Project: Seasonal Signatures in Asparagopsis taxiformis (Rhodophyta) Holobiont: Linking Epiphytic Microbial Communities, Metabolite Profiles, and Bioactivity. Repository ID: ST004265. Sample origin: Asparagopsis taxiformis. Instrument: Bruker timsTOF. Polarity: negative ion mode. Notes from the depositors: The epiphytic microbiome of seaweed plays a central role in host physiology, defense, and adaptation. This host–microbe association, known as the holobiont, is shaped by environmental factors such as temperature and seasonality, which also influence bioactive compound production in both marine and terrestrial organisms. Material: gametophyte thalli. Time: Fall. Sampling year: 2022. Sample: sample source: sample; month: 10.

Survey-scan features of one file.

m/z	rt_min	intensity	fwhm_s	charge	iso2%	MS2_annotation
784.9455	8.24	5.3e3	13	-	-
732.8965	8.26	8.8e3	15	1	37
748.9691	8.26	5.3e3	18	1	-
205.1601	8.29	2.3e5	7	1	1
780.9163	8.29	5.7e3	27	-	-
944.8057	8.29	4.6e3	17	-	-
281.2492	8.31	1.2e4	19	1	-
253.2180	8.33	1.7e5	8	1	-
184.8638	8.35	5.3e3	108	-	-
826.8641	8.35	4.8e3	18	-	-
291.1971	8.37	2.0e4	6	1	-
796.9469	8.39	6.7e3	19	1	36
862.8401	8.39	5.7e3	19	1	32
535.1701	8.39	4.9e3	8	-	-
860.8330	8.39	4.6e3	43	-	-
760.9709	8.43	8.4e3	19	1	-
438.8195	8.43	5.4e3	6	-	-
824.8654	8.43	4.9e3	19	-	-
241.2176	8.46	1.3e5	8	1	-
465.3141	8.46	5.1e4	13	1	5
431.6887	8.46	1.6e4	6	-	-
433.6865	8.46	1.0e4	6	-	-
429.6911	8.46	1.0e4	6	-	-
872.8515	8.49	2.6e4	15	1	-
908.8277	8.49	1.4e4	16	1	39
802.8950	8.52	3.2e4	20	-	-
353.3062	8.52	2.7e4	9	1	-
801.9008	8.52	1.2e4	21	-	-
414.9063	8.52	9.4e3	7	-	-
846.8447	8.52	9.1e3	20	-	-
844.8475	8.52	6.5e3	20	1	-
716.9349	8.52	5.4e3	27	1	-
918.8570	8.52	5.0e3	13	1	-
279.2333	8.55	6.8e4	8	1	-
718.9328	8.55	7.3e3	20	1	30
754.9089	8.55	7.0e3	24	-	-
932.8715	8.55	5.2e3	15	-	-
331.0562	8.58	5.6e3	7	-	-
433.3324	8.58	4.9e3	10	-	-
301.2175	8.63	1.8e4	13	1	-
506.8589	8.63	7.4e3	8	-	-
504.8614	8.63	6.2e3	8	-	-
764.9210	8.66	6.7e4	20	1	33
800.8976	8.66	4.8e4	21	-	-
892.8329	8.66	1.4e4	20	-	-
824.9419	8.66	1.3e4	18	1	35
786.8379	8.66	7.8e3	8	-	-
803.8988	8.66	7.5e3	20	1	-
788.8351	8.66	6.5e3	9	-	-
511.1121	8.66	5.0e3	20	-	-
894.8301	8.66	4.8e3	20	-	-
810.9260	8.68	1.4e4	20	1	36
439.3066	8.68	1.1e4	13	1	-
734.9103	8.71	6.0e3	9	-	-
770.8848	8.71	5.2e3	9	-	-
267.2332	8.76	3.5e4	12	1	-
352.3219	8.76	1.6e4	6	-	-
412.3431	8.76	1.6e4	7	-	-
306.1998	8.76	1.5e4	31	-	-
351.2908	8.76	1.5e4	7	1	-
307.1960	8.76	5.5e3	35	-	-
356.2810	8.79	4.5e3	6	-	-
372.9633	8.84	7.7e4	8	1	53
370.9655	8.84	4.0e4	6	1	-
534.3032	8.84	6.0e3	6	-	-
428.3383	8.84	5.6e3	11	-	-
350.3067	8.84	4.8e3	16	-	-
255.2333	8.94	1.7e6	9	1	2
728.9444	8.94	1.8e4	12	1	-
585.5286	8.94	1.8e4	9	1	-
766.9338	8.94	1.5e4	16	-	-
802.9104	8.94	1.2e4	12	1	68
774.9472	8.94	6.0e3	14	1	-
856.8574	8.94	4.9e3	12	-	-
345.0724	8.97	7.7e3	11	-	-
323.2211	8.97	4.8e3	9	-	-
270.8128	9.00	6.9e3	41	-	-
672.2933	9.03	2.1e4	18	1	-
658.2778	9.03	1.9e4	18	1	-
467.2319	9.03	4.6e3	72	-	-
716.9181	9.06	6.7e3	20	1	-
714.9194	9.06	5.3e3	18	1	-
768.9317	9.06	5.1e3	29	1	-
752.8942	9.06	4.9e3	17	1	59
798.8828	9.10	6.8e3	19	1	-
303.2333	9.13	2.9e4	9	1	-
886.8680	9.13	1.0e4	11	1	-
656.9905	9.13	9.9e3	26	1	67
281.2490	9.16	5.5e5	9	1	2
172.9106	9.16	1.2e5	50	-	-
655.4221	9.16	1.2e5	6	1	10
778.9372	9.16	2.6e4	15	1	34
124.9245	9.16	2.2e4	37	-	-
126.9203	9.16	2.0e4	34	-	-
691.3979	9.16	1.6e4	6	-	-
242.7904	9.16	1.6e4	124	-	-
814.9130	9.16	1.3e4	13	1	77
240.7925	9.16	1.2e4	119	-	-
844.8298	9.16	8.8e3	13	1	32
621.0142	9.16	8.3e3	15	1	44
842.8316	9.16	7.9e3	15	1	-
611.5445	9.16	7.5e3	9	1	-
594.9700	9.16	6.7e3	6	-	-
331.0569	9.16	6.3e3	8	-	-
596.9678	9.16	6.3e3	6	-	-
880.8048	9.16	6.1e3	13	-	-
690.2838	9.19	4.1e4	30	1	6
295.2646	9.19	1.5e4	11	-	-
494.2686	9.19	7.6e3	8	-	-
824.9413	9.19	6.1e3	17	1	-
772.8753	9.19	5.7e3	19	-	-
432.2485	9.22	9.8e3	8	-	-
434.2468	9.22	9.5e3	8	-	-
492.2699	9.22	6.9e3	8	-	-
461.3640	9.22	5.4e3	8	-	-
926.7943	9.25	1.6e4	11	1	65
730.9603	9.25	1.5e4	11	1	-
499.3643	9.25	8.1e3	9	-	-
776.9632	9.25	7.0e3	11	-	-
126.9051	9.28	4.4e6	83	-	-
269.2490	9.28	1.2e5	19	-	-
695.3127	9.28	1.1e5	8	1	-
890.8185	9.28	4.8e4	11	1	35
681.2969	9.28	3.6e4	8	1	-
186.9264	9.28	1.8e4	48	-	-
936.8228	9.28	1.3e4	11	1	31
736.8994	9.28	8.5e3	19	1	48
950.8387	9.28	8.5e3	11	1	38
734.9019	9.28	5.3e3	21	1	-
782.8875	9.32	1.4e5	11	1	70
818.8638	9.32	5.3e4	15	1	103
828.8925	9.32	2.2e4	17	1	66
529.0783	9.32	2.2e4	15	1	67
822.8588	9.32	1.8e4	15	1	-
786.8825	9.32	1.7e4	13	1	-
842.9082	9.32	1.5e4	15	1	65
910.7990	9.32	1.3e4	17	1	71
510.9629	9.32	9.6e3	8	-	-
864.8116	9.32	7.5e3	19	1	47
415.3067	9.32	7.0e3	6	-	-
862.8138	9.32	4.8e3	17	-	-
640.3026	9.35	1.3e4	26	1	-
476.2763	9.35	7.0e3	28	1	-
718.9318	9.35	5.3e3	26	-	-
496.2823	9.38	6.4e3	26	-	-
510.2626	9.38	5.3e3	7	-	-
556.3011	9.38	4.9e3	26	1	-
686.3088	9.41	1.4e5	24	1	6
334.7263	9.41	1.7e4	26	-	-
516.2885	9.41	1.6e4	26	-	-
680.3183	9.41	1.2e4	24	1	-
270.2524	9.44	2.5e4	19	1	-
332.7284	9.44	1.5e4	24	-	-
138.9402	9.44	1.3e4	11	-	-
140.9381	9.44	1.2e4	13	-	-
666.3031	9.44	5.5e3	22	1	-
407.2656	9.47	1.2e5	55	1	11
553.1357	9.47	7.2e3	8	-	-
577.1805	9.47	5.9e3	8	-	-
479.3743	9.50	1.4e5	8	1	6
467.2869	9.50	3.9e4	54	1	12
443.2423	9.50	3.6e4	53	1	46
453.2710	9.50	2.9e4	39	1	-
465.3586	9.50	2.6e4	6	-	-
623.0297	9.50	6.7e3	13	-	-
282.2806	9.53	8.9e3	11	1	-
305.2491	9.53	4.7e3	8	-	-
658.2775	9.57	8.4e4	13	1	-
672.2932	9.57	7.5e4	13	1	5
499.0928	9.57	2.8e4	6	-	-
242.1766	9.57	2.3e4	11	1	-	C13H24NO3-
559.1139	9.57	2.3e4	6	-	-
545.0988	9.57	2.2e4	6	-	-
501.0899	9.57	1.9e4	6	-	-
497.0957	9.57	1.8e4	6	-	-
543.1026	9.57	1.4e4	6	-	-
652.2871	9.57	1.4e4	11	1	-
547.0961	9.57	1.4e4	6	-	-
561.1113	9.57	1.4e4	6	-	-
557.1171	9.57	1.3e4	6	-	-
659.0050	9.57	9.4e3	11	1	76
612.2723	9.57	6.8e3	13	-	-
638.2714	9.57	5.5e3	11	-	-
488.2574	9.60	8.5e3	13	-	-
450.8738	9.60	5.8e3	6	-	-
470.9684	9.60	5.2e3	11	-	-
323.2594	9.60	4.8e3	21	-	-
765.4826	9.63	7.6e4	8	1	14
328.2861	9.63	1.2e4	11	-	-
720.2946	9.63	1.2e4	13	1	-
780.9518	9.63	9.5e3	11	-	-
734.3096	9.63	7.0e3	13	1	-
816.9266	9.63	4.7e3	11	-	-
738.9137	9.63	4.6e3	19	-	-
157.1235	9.66	1.6e4	13	-	-
854.8401	9.66	1.2e4	8	-	-
295.2647	9.69	1.5e5	11	1	-
567.3908	9.69	1.3e4	9	1	-
223.0287	9.72	7.5e3	8	-	-
188.9057	9.75	1.8e4	34	-	-
